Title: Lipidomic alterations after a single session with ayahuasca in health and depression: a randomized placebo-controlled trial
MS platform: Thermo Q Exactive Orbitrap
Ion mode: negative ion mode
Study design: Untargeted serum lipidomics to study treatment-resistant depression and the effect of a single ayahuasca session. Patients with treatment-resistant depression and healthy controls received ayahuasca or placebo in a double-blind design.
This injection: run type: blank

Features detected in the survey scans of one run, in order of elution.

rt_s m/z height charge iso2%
528 156.9441 2.3e5 - -
528 302.9988 2.2e5 - -
528 411.3482 2.1e5 - -
528 657.3712 1.8e5 - -
528 853.5343 1.8e5 - -
528 717.4616 1.6e5 - -
528 176.9809 1.6e5 - -
528 418.3250 1.4e5 - -
528 358.9459 1.4e5 - -
528 215.1287 1.3e5 - -
528 116.9208 1.3e5 - -
528 580.3389 2.4e5 - -
528 116.2038 2.3e5 - -
528 387.2028 2.2e5 - -
528 256.9460 2.0e5 - -
529 387.0257 3.4e5 - -
529 517.2654 2.8e5 - -
529 588.3066 2.0e5 - -
529 766.2875 1.8e5 - -
529 359.2075 1.4e5 - -
530 327.2537 1.7e5 - -
530 224.9927 1.5e5 - -
530 204.0262 1.4e5 - -
531 329.1604 2.0e5 - -
531 173.0819 1.9e5 - -
531 396.9833 1.7e5 - -
531 227.1652 1.7e5 - -
531 241.1806 1.1e5 - -
531 137.0273 3.8e5 - -
531 301.0106 2.1e5 - -
531 141.0920 1.8e5 - -
532 465.5824 4.2e5 - -
532 479.3057 1.9e5 - -
532 274.9620 1.8e5 - -
532 243.1599 1.6e5 - -
532 408.2864 1.3e5 - -
533 271.1188 2.0e5 - -
533 173.1182 1.4e5 - -
533 234.9756 1.4e5 - -
533 215.1652 1.4e5 - -
534 336.9097 1.9e5 - -
534 127.0400 1.8e5 - -
534 178.0953 1.6e5 - -
534 558.3019 1.6e5 - -
534 267.2329 1.4e5 - -
534 283.1550 1.2e5 - -
534 187.0975 2.6e5 - -
534 561.3253 2.0e5 - -
534 276.9427 1.8e5 - -
534 341.1959 1.6e5 - -
535 412.8958 2.6e5 - -
535 203.0296 2.2e5 - -
535 199.1339 2.0e5 - -
535 327.2537 1.8e5 - -
535 141.0613 1.8e5 - -
535 300.2627 1.7e5 - -
535 162.0196 1.5e5 - -
535 351.2204 1.3e5 - -
535 255.9490 1.2e5 - -
536 217.0132 4.0e5 - -
536 694.2475 2.3e5 - -
536 517.3000 1.5e5 - -
536 327.1448 1.3e5 - -
536 519.3486 2.9e5 - -
536 257.1394 2.3e5 - -
536 146.0247 2.0e5 - -
536 285.2707 1.9e5 - -
536 203.0293 1.5e5 - -
537 387.2745 2.4e5 - -
537 621.2612 2.3e5 - -
537 291.0075 1.7e5 - -
537 116.4531 1.4e5 - -
538 141.0114 3.5e5 - -
538 387.3300 1.8e5 - -
538 643.3552 1.6e5 - -
538 231.0872 1.5e5 - -
539 200.1737 1.8e5 - -
539 442.9794 1.6e5 - -
539 123.9020 1.6e5 - -
539 148.9700 1.3e5 - -
539 515.2809 4.3e5 - -
539 671.2957 4.3e5 - -
539 367.3580 4.0e5 - -
539 793.5673 4.0e5 1 -
539 640.2645 3.9e5 - -
539 525.3095 3.8e5 - -
539 366.9932 3.8e5 - -
539 116.3283 3.6e5 - -
539 693.3009 3.5e5 - -
539 637.3051 2.9e5 - -
539 625.2866 2.9e5 - -
539 304.9640 2.8e5 - -
539 517.2791 2.8e5 - -
539 287.0445 2.5e5 - -
539 592.3203 2.4e5 - -
539 116.5792 2.3e5 - -
539 686.5681 2.2e5 - -
539 241.1445 1.9e5 - -
539 407.2648 1.9e5 - -
539 581.5155 1.8e5 - -
539 509.3152 1.7e5 - -
539 419.2278 1.6e5 - -
539 371.2078 1.6e5 - -
539 294.1794 1.5e5 - -
539 169.0168 1.5e5 - -
539 345.1552 1.5e5 - -
540 839.5741 2.4e5 - -
540 463.3282 2.4e5 - -
540 215.1287 2.3e5 - -
540 548.2582 2.2e5 - -
540 403.1954 2.1e5 - -
540 183.0329 1.9e5 - -
540 113.0608 1.6e5 - -
540 847.6249 1.6e5 - -
540 229.1078 1.6e5 - -
540 257.2395 1.5e5 - -
541 642.2620 2.3e5 - -
541 801.2617 2.0e5 - -
541 216.9162 1.7e5 - -
541 159.9754 1.6e5 - -
541 413.2199 1.3e5 - -
541 401.2185 2.0e5 - -
541 156.0048 1.5e5 - -
541 267.2329 1.2e5 - -
542 567.2243 2.4e5 - -
543 564.3438 4.4e5 - -
543 234.1578 2.4e5 - -
543 336.9642 2.1e5 - -
543 391.3052 1.8e5 - -
543 182.9885 1.1e5 - -
544 407.2935 2.2e5 - -
544 449.0986 2.1e5 - -
544 227.1652 2.1e5 - -
545 211.1339 2.4e5 - -
545 437.0253 1.7e5 - -
546 495.3446 3.2e5 - -
546 565.2672 2.3e5 - -
546 466.0382 1.9e5 - -
546 577.5205 1.7e5 - -
546 173.0818 1.4e5 - -
546 441.0179 2.9e5 - -
546 298.1564 2.4e5 - -
546 257.1031 2.3e5 - -
546 345.1553 1.8e5 - -
546 369.3011 1.5e5 - -
546 200.9452 1.5e5 - -
547 465.5675 4.3e5 - -
547 141.0111 2.8e5 - -
547 460.3304 2.3e5 - -
547 605.2504 2.2e5 - -
547 146.0246 2.2e5 - -
547 479.3055 2.2e5 - -
547 363.0424 1.8e5 - -
547 216.9883 1.7e5 - -
547 378.0585 1.6e5 - -
547 341.2332 1.5e5 - -
547 551.3431 1.4e5 - -
547 194.9886 1.3e5 - -
548 196.9941 2.1e5 - -
548 597.2175 1.9e5 - -
548 203.0295 1.9e5 - -
548 579.5347 1.9e5 - -
548 159.9754 1.6e5 - -
548 176.9809 1.4e5 - -
548 197.3092 1.3e5 - -
548 116.0798 1.2e5 - -
549 475.2538 1.4e5 - -
549 446.2603 1.9e5 - -
549 393.1709 1.9e5 - -
549 201.0768 1.6e5 - -
549 717.4605 1.4e5 - -
549 694.3015 1.3e5 - -
549 313.1296 1.3e5 - -
549 245.1031 1.2e5 - -
550 433.2082 1.7e5 - -
550 126.9050 1.6e5 - -
551 137.0274 4.1e5 - -
551 495.3176 2.1e5 - -
551 216.9172 1.9e5 - -
551 156.9440 1.8e5 - -
551 677.2904 1.7e5 - -
551 156.9984 1.6e5 - -
551 229.1078 1.5e5 - -
551 239.0932 1.3e5 - -
551 173.1181 1.1e5 - -
551 407.1865 1.0e5 - -
551 217.0137 4.4e5 - -
551 126.9871 1.5e5 - -
552 343.1758 1.3e5 - -
552 131.0712 1.2e5 - -
552 215.1287 1.2e5 - -
553 635.5625 1.8e5 - -
553 180.0665 1.7e5 - -
553 239.1286 1.7e5 - -
554 465.5736 4.1e5 1 -
554 394.9810 1.9e5 - -
554 537.3890 1.8e5 - -
554 532.9821 1.5e5 - -
554 434.8604 1.4e5 - -
554 361.0116 1.3e5 - -
554 339.3264 4.4e5 - -
554 465.0334 3.0e5 - -
554 694.2478 2.9e5 - -
554 767.2850 2.4e5 - -
554 681.3017 2.4e5 - -
554 803.2620 2.4e5 - -
554 476.9850 2.0e5 - -
554 112.9823 1.4e5 - -
554 224.0232 1.3e5 - -
554 155.1076 1.2e5 - -
554 669.2580 1.2e5 - -
555 603.3065 3.1e5 - -
555 522.2385 2.4e5 - -
555 588.3063 2.1e5 - -
555 389.1820 2.1e5 - -
555 401.2182 1.9e5 - -
555 567.2240 1.8e5 - -
555 457.9982 1.7e5 - -
555 209.0042 1.5e5 - -
555 445.2432 1.4e5 - -
555 267.2327 1.4e5 - -
555 141.0242 1.3e5 - -
555 327.1447 1.1e5 - -
556 313.9310 3.1e5 - -
556 336.9096 1.8e5 - -
556 285.2073 1.4e5 - -
556 415.1977 1.3e5 - -
556 490.8719 1.3e5 - -
557 471.2906 2.6e5 - -
557 390.9140 1.9e5 - -
557 116.9285 1.8e5 - -
557 375.2027 1.6e5 - -
557 269.0130 1.4e5 - -
557 303.1446 1.2e5 - -
558 378.0583 1.1e5 - -
559 517.2791 1.4e5 - -
559 169.0168 1.4e5 - -
559 371.1704 1.3e5 - -
559 461.2398 1.2e5 - -
560 637.3054 2.7e5 - -
560 377.0033 2.4e5 - -
560 203.0295 2.2e5 - -
560 548.2975 1.9e5 - -
560 113.0608 1.7e5 - -
560 364.9854 1.7e5 - -
560 378.9845 1.3e5 - -
561 141.0110 3.5e5 - -
561 778.5860 2.4e5 - -
561 479.3051 2.2e5 - -
561 692.3381 2.2e5 - -
561 802.2641 2.0e5 - -
561 234.1579 1.9e5 - -
561 509.3152 1.9e5 - -
561 241.1806 1.7e5 - -
561 532.2866 1.7e5 - -
561 659.5494 1.6e5 - -
561 519.3490 1.5e5 - -
561 545.0139 1.5e5 - -
561 134.8650 1.4e5 - -
561 457.2810 1.1e5 - -
562 657.3710 3.7e5 - -
562 283.1912 2.0e5 - -
562 673.3477 1.8e5 - -
562 642.5421 1.8e5 - -
562 327.2538 1.5e5 - -
562 270.2521 1.2e5 - -
562 630.3415 1.2e5 - -
562 225.1133 1.1e5 - -
562 465.2627 3.8e5 - -
562 694.2481 1.6e5 1 -
562 301.0106 1.5e5 - -
562 371.2077 1.5e5 - -
562 315.1810 1.3e5 - -
562 495.3176 1.1e5 - -
563 157.0505 1.6e5 - -
563 512.3273 1.5e5 - -
563 229.1442 1.4e5 - -
563 508.4800 1.4e5 - -
564 200.1737 1.6e5 - -
564 478.9861 1.1e5 - -
564 465.5685 1.9e5 - -
564 224.9928 1.7e5 - -
564 563.2737 1.1e5 - -
564 433.3168 1.1e5 - -
564 314.9152 1.1e5 - -
565 333.1556 1.4e5 - -
566 299.1863 1.5e5 - -
566 123.9020 1.4e5 - -
566 644.3570 1.4e5 - -
566 182.9884 1.2e5 - -
566 393.2675 1.2e5 - -
566 186.1135 1.0e5 - -
567 126.9050 2.1e5 - -
567 486.3099 1.5e5 - -
567 267.2329 1.5e5 - -
567 298.2468 1.4e5 - -
567 748.3313 1.2e5 - -
567 545.2852 1.2e5 - -
567 403.2704 1.1e5 - -
567 141.0113 2.9e5 - -
567 365.0316 2.4e5 - -
567 479.3742 2.0e5 - -
567 256.9459 1.7e5 - -
567 216.9881 1.7e5 - -
567 315.1809 1.7e5 - -
567 217.0862 1.6e5 - -
567 343.1758 1.6e5 - -
567 437.2763 1.5e5 - -
567 173.1182 1.5e5 - -
567 231.0872 1.4e5 - -
567 434.8610 1.4e5 - -
567 642.2641 1.3e5 - -
567 127.0764 1.2e5 - -
567 126.9871 1.1e5 - -
567 490.8724 1.1e5 - -
567 294.1790 1.0e5 - -
567 403.2334 1.0e5 - -
568 473.3839 2.6e5 - -
568 264.9461 1.7e5 - -
568 215.1287 1.7e5 - -
568 287.9115 1.4e5 - -
568 363.0423 1.2e5 - -
569 268.9013 1.3e5 - -
569 346.8783 1.2e5 - -
569 347.1713 1.0e5 - -
569 203.0297 2.2e5 - -
569 465.3518 2.1e5 - -
569 217.0881 1.8e5 - -
569 173.0818 1.7e5 - -
569 379.2517 1.4e5 - -
569 301.9801 1.3e5 - -
569 141.0242 1.2e5 - -
570 466.3439 1.6e5 - -
570 331.1762 1.4e5 - -
570 245.9968 1.3e5 - -
571 301.0775 1.6e5 - -
571 390.9142 1.4e5 - -
571 336.9641 1.4e5 - -
571 178.0953 1.3e5 - -
571 619.3261 1.2e5 - -
572 492.2463 1.4e5 - -
572 229.1443 1.3e5 - -
572 378.0586 1.7e5 - -
572 280.9741 1.7e5 - -
572 252.9787 1.2e5 - -
572 118.0411 1.0e5 - -
573 180.0665 1.9e5 - -
573 162.0196 1.5e5 - -
573 200.1737 1.1e5 - -
573 257.1763 9.9e4 - -
574 235.9535 2.7e5 - -
574 537.3039 2.0e5 - -
574 116.9285 1.9e5 - -
574 465.5713 1.8e5 - -
574 665.5832 1.6e5 - -
574 156.9440 1.6e5 - -
574 776.6159 1.5e5 - -
574 521.2778 1.5e5 - -
574 633.3251 1.4e5 - -
574 415.1977 1.4e5 - -
574 431.0300 1.2e5 - -
574 690.3647 1.2e5 - -
574 642.2634 1.1e5 - -
575 892.6065 2.5e5 1 -
575 681.3019 2.1e5 - -
575 123.9020 1.9e5 - -
575 255.9487 1.6e5 - -
575 301.1655 1.6e5 - -
575 840.5760 1.5e5 - -
575 127.0400 1.4e5 - -
575 846.6201 1.4e5 - -
575 548.3142 1.3e5 - -
575 134.8653 1.0e5 - -
575 157.0505 1.5e5 - -
575 359.2076 1.5e5 - -
575 213.0154 9.8e4 - -
576 441.0177 2.2e5 - -
576 245.1030 1.4e5 - -
576 169.0169 1.4e5 - -
576 145.0870 9.4e4 - -
577 471.2922 2.1e5 - -
577 558.3024 1.6e5 - -
577 532.9814 1.5e5 - -
577 267.2331 1.2e5 - -
577 453.3949 1.2e5 - -
577 289.1292 1.1e5 - -
577 494.8992 9.7e4 - -
577 418.9128 9.5e4 - -
577 403.2700 1.0e5 - -
578 141.0242 1.2e5 - -
578 209.0671 9.2e4 - -
579 415.2337 2.4e5 - -
579 431.2283 1.9e5 - -
579 686.5685 1.7e5 - -
579 225.1132 1.5e5 - -
579 448.9966 1.5e5 - -
579 364.8888 1.4e5 - -
579 417.2496 1.2e5 - -
579 419.2653 1.0e5 - -
580 776.6144 1.2e5 - -
